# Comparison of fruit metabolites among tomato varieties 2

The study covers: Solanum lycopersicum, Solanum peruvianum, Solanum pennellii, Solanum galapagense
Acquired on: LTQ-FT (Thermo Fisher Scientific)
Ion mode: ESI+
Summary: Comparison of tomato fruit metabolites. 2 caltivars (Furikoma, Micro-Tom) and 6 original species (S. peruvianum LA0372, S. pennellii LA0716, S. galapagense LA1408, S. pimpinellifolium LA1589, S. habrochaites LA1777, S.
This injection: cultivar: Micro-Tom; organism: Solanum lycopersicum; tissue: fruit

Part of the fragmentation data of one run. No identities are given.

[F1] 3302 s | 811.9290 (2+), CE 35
666.2670 5
667.0149 8
679.9908 9
680.7304 40
681.4404 10
722.7329 3
723.5307 12
728.7430 6
737.1270 100
737.9456 18
788.9883 23
794.1254 10
802.5197 7
1066.4012 4
1067.5361 5
1164.6213 5
1165.5369 10
1166.5649 14
1222.4841 3
1223.5159 7

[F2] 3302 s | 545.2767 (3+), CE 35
396.0710 11
404.8655 35
414.7240 14
455.2924 10
472.2128 37
474.5896 8
475.2898 14
481.9439 7
483.7858 30
489.2313 24
491.4001 10
496.9982 13
497.7504 87
509.5798 21
518.9879 8
524.7101 30
528.5200 7
533.1320 100
534.0336 25
534.7222 27
554.3289 8
571.2067 44
574.2286 7
582.7365 34
611.4049 13
625.3051 16
642.2986 79
680.0589 36
736.4505 67
743.5329 16
744.5109 30
808.4067 40
811.4296 12
828.3762 21
936.4504 8
1065.5797 14

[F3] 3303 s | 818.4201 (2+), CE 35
308.2503 3
472.2894 8
642.2582 5
666.0508 11
680.0705 46
687.7133 5
688.3646 4
722.3383 10
727.6513 6
736.3246 41
736.9743 20
744.2902 12
744.9146 6
777.8428 37
778.4622 11
786.5914 100
800.5674 3
801.1705 17
808.4961 6
994.4969 8
1065.4911 17
1066.6167 7
1164.5415 39
1165.5771 16
1221.5118 12
1222.6155 7
1358.6068 7

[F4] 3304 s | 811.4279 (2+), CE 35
666.2086 12
666.9688 5
680.3469 70
681.4433 4
722.9994 18
728.4464 4
736.8118 100
737.4765 33
788.5001 26
793.5163 10
995.4776 3
1065.5708 5
1066.5594 9
1164.4846 9
1165.4932 22
1166.5151 6
1222.6063 7

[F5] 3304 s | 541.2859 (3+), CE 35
491.4499 15
509.7261 8
525.6304 5
680.0242 4
736.5474 100

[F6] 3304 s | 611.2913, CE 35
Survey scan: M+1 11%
195.1641 12
196.1306 9
197.1253 4
236.1492 6
237.2242 5
365.1969 7
366.2142 6
367.2687 9
368.3541 5
369.2354 7
370.3047 8
397.2438 30
398.3246 62
399.2736 77
436.2091 6
437.2114 6
438.1911 10
448.2000 15
449.2342 56
450.3134 100
578.7026 7
579.3321 36
593.2963 4
594.2556 4

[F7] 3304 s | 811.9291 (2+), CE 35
666.8852 12
680.1414 19
680.9636 41
722.8878 6
723.5146 10
728.6181 4
736.6532 31
737.4597 100
738.3852 4
788.9444 23
793.7997 3
794.4205 10
802.6520 3
1067.4775 5
1164.5863 5
1165.5378 10
1166.4590 15
1167.5197 3
1222.5309 7
1223.4805 7

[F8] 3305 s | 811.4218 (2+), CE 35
666.4150 9
680.2773 45
681.0938 12
722.8506 8
728.1838 3
736.9344 100
737.9084 6
788.4808 20
793.5887 6
802.1192 4
1065.3785 3
1066.4939 6
1164.5186 7
1165.5505 14
1166.6458 4
1222.5638 5

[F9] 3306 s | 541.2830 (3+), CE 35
491.3770 12
497.8920 4
509.6428 11
525.7213 6
679.9843 6
736.5126 100

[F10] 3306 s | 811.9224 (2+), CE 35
308.2892 4
666.1592 8
666.9241 16
680.1856 30
680.9319 60
681.9254 4
723.2838 21
724.0100 6
728.6409 9
736.7761 56
737.4276 100
738.0343 27
789.0703 38
793.7673 11
794.4767 11
802.6662 8
994.4918 3
995.5255 3
996.5173 4
1066.4203 6
1067.4783 7
1164.4332 6
1165.4779 15
1166.5131 18
1167.6279 4
1222.5957 6
1223.4879 11
1224.5614 4

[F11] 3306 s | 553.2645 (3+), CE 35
425.8455 19
451.1556 10
451.8665 11
457.1384 24
460.6758 10
466.2904 13
468.1307 10
481.1189 12
489.5421 9
490.4725 8
528.1517 10
529.4921 10
532.3712 22
533.7537 30
538.5080 14
541.5808 12
542.2444 24
547.7846 15
575.4734 39
583.4385 8
621.9243 23
630.5596 11
631.9416 56
633.0143 16
668.7117 9
676.4655 30
677.5867 11
680.4083 10
681.6013 17
682.3948 11
690.5261 100
691.5173 14
701.5888 25
733.0575 28
747.0370 13
821.2728 11

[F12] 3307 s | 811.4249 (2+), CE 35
666.1880 13
666.8345 6
679.8223 9
680.4710 58
681.4957 6
722.7787 11
723.5325 6
728.0675 10
736.4814 28
737.0882 100
788.5388 25
789.4968 4
793.6341 9
794.5195 5
802.4911 3
995.4376 4
1065.3661 4
1066.4630 9
1164.5601 7
1165.5410 18
1166.5029 6
1222.5801 8

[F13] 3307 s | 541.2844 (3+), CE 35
491.3452 13
497.9094 4
509.6380 8
525.5875 6
680.0453 4
736.4992 100

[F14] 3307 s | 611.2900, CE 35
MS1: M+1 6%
195.0672 10
196.0885 8
197.1237 4
236.1538 6
365.2294 6
366.2629 10
367.2254 9
368.3200 5
369.1866 7
370.2708 8
397.2834 38
398.2455 58
399.2294 78
436.2379 6
437.1928 9
438.2258 10
448.2515 16
449.2435 62
450.2417 100
578.5831 5
579.2767 34
593.2259 5
594.3263 4

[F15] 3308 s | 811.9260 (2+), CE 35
666.6588 11
680.1893 17
680.9400 41
722.7993 7
723.5604 11
728.4966 6
736.6165 29
737.4710 100
788.9384 19
793.7888 6
794.4918 6
1066.5160 4
1067.5073 5
1164.4321 3
1165.5244 9
1166.5662 14
1223.5757 6

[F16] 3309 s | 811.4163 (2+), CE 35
666.4153 11
680.3069 36
681.0648 9
723.0112 13
728.0523 4
736.8964 100
737.9258 6
788.4760 18
793.5926 9
1065.4628 4
1066.4268 5
1164.5110 8
1165.5221 14
1166.6064 5
1221.4502 3
1222.5188 7

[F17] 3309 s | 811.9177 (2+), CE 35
666.0797 6
666.9259 10
680.1976 24
680.9575 38
722.7569 4
723.5178 10
728.4714 3
737.1484 100
737.9566 20
788.9744 24
794.1546 11
795.0684 4
802.4704 4
1066.4908 6
1067.5027 4
1164.4929 4
1165.4445 9
1166.5076 16
1167.5731 3
1222.7411 4
1223.5664 4

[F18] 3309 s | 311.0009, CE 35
177.9845 5
202.0855 3
203.0675 5
204.0085 6
205.0638 13
209.1882 7
210.1485 5
211.0697 4
245.0447 32
246.0241 10
247.0107 59
248.0482 9
267.9644 13
269.0285 42
282.1558 13
282.9909 100

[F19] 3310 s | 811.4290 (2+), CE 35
666.2047 18
666.9840 4
680.2006 39
681.0366 18
722.8527 12
723.5359 3
728.1933 5
736.7288 100
737.5131 31
788.3687 16
789.0910 5
793.6963 10
802.1032 5
995.5843 5
1065.3458 4
1066.5298 9
1164.4907 7
1165.5376 16
1166.5632 5
1222.4747 7
1223.6713 4

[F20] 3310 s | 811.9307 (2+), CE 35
666.1487 6
666.9140 11
680.1880 23
680.9980 53
722.6982 4
723.5298 15
728.2086 4
729.0013 3
736.8066 48
737.5173 100
788.9704 30
794.0356 15
802.6718 6
996.5716 3
1065.4857 3
1066.3948 5
1067.5156 7
1164.4277 5
1165.4683 13
1166.4343 17
1167.6085 4
1222.5800 7
1223.5718 5

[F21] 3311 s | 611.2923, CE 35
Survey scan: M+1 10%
195.0686 10
196.1794 9
197.1535 7
236.2833 8
237.2875 8
366.3130 10
367.2516 12
368.3258 3
369.1685 7
370.1679 9
380.8895 3
382.1025 4
397.2620 33
398.2594 68
399.3553 99
436.2563 6
437.2353 8
438.2719 14
448.2259 17
449.3203 70
450.3093 100
578.4866 7
579.3956 44
593.2542 9
594.2126 5

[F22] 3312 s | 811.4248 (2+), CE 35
666.1593 13
666.9653 3
680.1904 46
680.9812 10
722.7656 12
723.5206 4
727.9604 7
736.6761 100
737.3969 21
738.0919 4
788.2275 15
788.9582 5
793.2656 5
794.0217 7
995.4438 3
1065.4141 5
1066.4753 5
1164.5391 10
1165.5078 17
1166.5125 5
1221.4576 4
1222.5070 6

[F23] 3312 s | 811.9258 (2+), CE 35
308.2112 4
666.1832 8
666.8013 12
667.5211 5
680.3497 37
681.1927 41
722.6871 8
723.5273 16
728.2028 6
728.8541 4
736.6450 38
737.4425 100
738.4531 5
788.8975 16
789.6752 6
794.1498 14
1066.4915 6
1067.4941 5
1164.5494 7
1165.5779 10
1166.5450 16
1167.4731 5
1221.7927 3
1222.8313 4
1223.6967 6

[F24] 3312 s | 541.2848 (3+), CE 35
491.3903 24
497.9102 7
509.6905 18
525.7304 10
582.8058 3
626.2390 3
679.9795 8
736.2828 100
736.8847 63

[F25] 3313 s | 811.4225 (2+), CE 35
666.4241 14
679.7628 7
680.5176 43
723.0469 13
727.8646 3
728.5764 3
736.9324 100
737.8812 5
788.5846 18
793.6420 7
1066.4697 5
1164.5586 7
1165.5359 15
1166.5945 4
1222.5719 5

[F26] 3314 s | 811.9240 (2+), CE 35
666.1937 8
666.9482 13
680.1629 25
680.9403 46
722.6047 3
723.5401 14
728.2797 7
736.6465 34
737.3387 100
737.9609 24
788.8071 28
789.4473 7
794.1207 13
794.9915 4
802.5333 6
995.4600 4
1065.4448 3
1066.5071 6
1067.4675 9
1164.4574 5
1165.4944 12
1166.4471 20
1167.5381 4
1222.5312 5
1223.5708 7

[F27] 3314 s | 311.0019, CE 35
177.0215 3
177.9594 4
202.9893 9
204.0143 8
204.9892 14
209.0938 5
210.1149 8
211.2034 3
212.1826 4
241.0092 3
245.0243 30
246.1412 10
247.0737 62
248.1279 7
267.8617 13
268.9090 44
282.1007 13
283.0615 100

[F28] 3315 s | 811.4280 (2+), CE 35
666.2086 13
667.0047 5
680.2261 46
681.0775 16
722.7470 13
723.4803 5
727.7806 3
728.4173 5
736.7617 100
737.4664 33
788.2934 15
789.0486 12
793.7268 12
802.1454 5
995.4747 3
1065.5195 5
1066.4686 6
1164.4702 8
1165.4871 19
1166.5297 5
1221.5674 3
1222.5430 8

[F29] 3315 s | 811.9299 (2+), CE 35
666.6779 12
667.3990 3
680.1671 21
680.9565 43
722.7398 4
723.3502 10
724.0721 4
728.6755 5
736.6658 29
737.4660 100
738.4017 5
788.7775 14
789.4774 6
794.1537 12
802.6061 5
995.4377 3
1066.4788 4
1067.4584 4
1164.5344 5
1165.5757 10
1166.5393 14
1222.5309 4
1223.5767 5

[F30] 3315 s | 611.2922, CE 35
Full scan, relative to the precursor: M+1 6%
195.1248 13
196.1121 8
197.2459 4
236.2129 6
237.1026 3
365.2654 6
366.2296 11
367.2455 10
368.2094 6
369.2693 7
370.1660 7
397.2823 33
398.3254 62
399.3011 82
436.2772 6
437.2537 10
438.2978 14
448.2654 18
449.2341 68
450.2749 100
578.4562 5
579.2407 37
593.2867 6
594.3424 5

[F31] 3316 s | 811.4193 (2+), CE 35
308.1818 3
666.2166 15
666.9471 4
680.2130 49
680.9419 15
722.9936 18
727.7147 4
728.3925 5
736.5707 43
737.2082 100
788.5685 29
793.3764 4
794.0623 9
801.7841 4
995.3895 4
1065.4875 4
1066.4536 9
1164.6554 12
1165.5939 19
1166.6152 5
1221.5276 3
1222.5448 10

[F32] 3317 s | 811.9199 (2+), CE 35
666.1725 6
667.0055 11
680.1548 22
680.9326 47
723.2283 16
728.5652 5
736.6281 36
737.3586 100
738.0135 18
788.7822 21
789.4494 6
793.8746 8
794.5859 9
802.6476 5
995.4818 5
996.4910 3
1066.5270 6
1067.4753 5
1164.4091 5
1165.4979 14
1166.4832 15
1167.5129 3
1222.4529 5
1223.4390 9

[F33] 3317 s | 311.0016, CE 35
178.1365 3
202.0219 4
202.9722 7
204.0348 8
205.1010 16
209.1781 6
210.0946 7
212.1411 4
245.0767 30
246.1081 11
247.0760 65
248.1479 10
267.9124 10
269.0050 30
282.1166 13
283.0507 100

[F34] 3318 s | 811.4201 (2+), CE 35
666.2128 12
666.9211 4
679.9331 13
680.6290 55
722.8187 13
723.5709 4
727.7437 4
728.5535 6
736.7692 100
737.6018 40
788.5078 20
793.6441 10
794.5536 3
995.4883 3
1065.5211 4
1066.4801 6
1067.5803 3
1164.6193 8
1165.5364 17
1166.6154 6
1221.7584 4
1222.5996 6
1223.5426 3

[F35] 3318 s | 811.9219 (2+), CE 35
666.6788 10
679.8044 4
680.6937 40
681.4738 9
723.1818 9
728.7062 4
737.1919 100
737.9408 17
788.8054 18
789.4381 6
794.3498 12
802.5408 5
996.5129 4
1066.4084 4
1067.4000 5
1164.4631 4
1165.5046 9
1166.4744 14
1222.6626 4
1223.5469 5

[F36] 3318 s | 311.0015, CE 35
178.0623 3
201.9745 3
202.9654 6
203.9009 9
204.9449 12
209.1881 5
210.1999 7
211.1436 4
212.1107 4
245.1512 25
246.1067 10
247.0673 62
248.0995 8
267.9460 14
268.9248 43
282.2014 17
283.0568 100

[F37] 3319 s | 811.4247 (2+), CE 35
666.1866 9
667.0338 5
680.2385 40
681.0132 17
723.0007 13
728.1806 6
736.9243 100
738.0134 6
788.5038 19
793.5771 9
802.1010 3
995.5513 6
1065.5470 5
1066.4346 6
1164.3888 5
1165.5269 15
1166.5652 5
1221.4993 3
1222.4310 6

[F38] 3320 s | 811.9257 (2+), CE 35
666.1193 6
666.9327 13
679.9713 17
680.6771 53
681.4144 14
722.7529 5
723.5889 15
728.2275 4
728.9113 5
736.5698 30
737.2895 100
737.9697 25
788.9592 33
794.0726 13
795.0060 3
802.4508 6
995.4174 4
1066.6191 6
1067.5354 5
1164.4974 6
1165.5162 14
1166.5282 18
1222.5684 6
1223.5698 7

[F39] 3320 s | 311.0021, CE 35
176.9920 3
178.0242 3
201.9210 4
203.0003 7
203.9536 7
205.0904 16
209.0604 6
210.1322 6
212.0249 3
245.1387 30
246.0930 11
247.0316 59
248.1291 9
267.9527 15
268.9642 39
282.0720 9
283.0280 100

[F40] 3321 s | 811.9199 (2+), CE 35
308.2881 4
666.1691 8
667.0717 10
680.1878 28
680.9267 59
722.7101 5
723.6157 14
728.3207 5
729.1110 4
736.8621 66
737.5361 100
738.4464 3
788.8403 23
789.4777 5
793.7042 7
794.3817 8
802.3907 5
995.5771 4
996.5565 4
1065.3762 4
1066.4583 5
1067.4789 7
1164.4902 7
1165.6729 15
1166.4912 18
1167.5576 5
1222.4250 6
1223.5049 7
1224.5388 3
